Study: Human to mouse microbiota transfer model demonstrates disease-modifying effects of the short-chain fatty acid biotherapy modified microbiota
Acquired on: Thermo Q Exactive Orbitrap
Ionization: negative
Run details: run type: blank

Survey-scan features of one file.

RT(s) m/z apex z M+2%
442 107.025 5.0e4 - -
442 114.019 4.8e4 - -
442 223.798 4.2e4 - -
442 96.988 4.0e4 - -
442 100.040 3.8e4 - -
442 103.015 3.7e4 - -
442 263.129 3.5e4 - -
443 236.128 6.5e4 - -
443 495.322 5.2e4 - -
443 109.996 4.3e4 - -
443 135.067 4.2e4 - -
444 265.147 1.4e5 - -
444 207.945 1.1e5 - -
444 294.135 4.9e4 - -
444 160.969 3.9e4 - -
444 140.934 3.5e4 - -
445 99.020 1.4e5 - -
445 269.248 8.0e4 - -
445 104.025 4.5e4 - -
445 108.057 4.1e4 - -
445 325.184 3.6e4 - -
445 230.155 3.3e4 - -
446 129.030 5.2e4 - -
446 260.929 4.4e4 - -
446 180.033 3.7e4 - -
447 135.971 1.2e5 - -
448 250.144 1.0e5 - -
448 150.002 9.6e4 - -
448 213.055 4.9e4 - -
448 136.040 3.7e4 - -
449 205.159 1.2e5 - -
449 141.092 5.9e4 - -
449 158.127 5.1e4 - -
449 210.078 4.0e4 - -
449 158.944 3.9e4 - -
450 107.934 8.3e4 - -
450 325.155 5.8e4 - -
450 276.197 5.6e4 - -
450 249.149 5.4e4 - -
450 271.227 4.8e4 - -
450 155.035 3.6e4 - -
451 154.942 1.3e5 - -
451 309.171 8.9e4 - -
451 327.181 7.5e4 - -
451 377.158 5.9e4 - -
451 156.941 4.7e4 - -
451 207.865 4.0e4 - -
451 224.093 3.5e4 - -
452 237.112 1.1e5 - -
452 257.239 7.4e4 - -
452 248.080 6.2e4 - -
452 267.233 6.1e4 - -
453 579.274 1.2e5 - -
453 183.102 8.0e4 - -
453 321.107 6.8e4 - -
453 197.118 5.6e4 - -
454 205.050 7.0e4 - -
454 162.903 1.4e5 - -
454 127.076 1.0e5 - -
454 233.154 8.3e4 - -
454 497.333 8.1e4 - -
454 94.984 7.9e4 - -
455 619.292 1.4e5 - -
455 187.097 1.3e5 - -
455 260.129 1.2e5 - -
455 173.118 1.2e5 - -
455 122.025 8.7e4 - -
455 252.135 8.1e4 - -
455 210.113 6.8e4 - -
455 209.093 6.2e4 - -
455 169.051 6.1e4 - -
455 141.019 6.0e4 - -
456 223.109 1.2e5 - -
456 823.479 1.1e5 - -
456 199.061 1.1e5 - -
456 169.087 9.9e4 - -
456 241.072 9.7e4 - -
456 805.439 9.7e4 - -
456 113.061 9.6e4 - -
456 125.061 9.4e4 - -
456 211.097 9.3e4 - -
456 155.071 7.7e4 - -
456 407.216 7.4e4 - -
456 160.040 7.0e4 - -
457 199.097 1.4e5 - -
457 224.093 1.4e5 - -
457 223.798 1.3e5 - -
457 295.176 1.2e5 - -
457 201.077 1.2e5 - -
457 140.072 1.1e5 - -
457 155.035 1.1e5 - -
457 198.077 1.0e5 - -
457 221.800 9.5e4 - -
457 179.035 9.4e4 - -
457 228.160 9.4e4 - -
457 184.062 9.4e4 - -
457 127.040 9.3e4 - -
457 111.020 9.3e4 - -
457 287.161 9.3e4 - -
457 187.134 8.9e4 - -
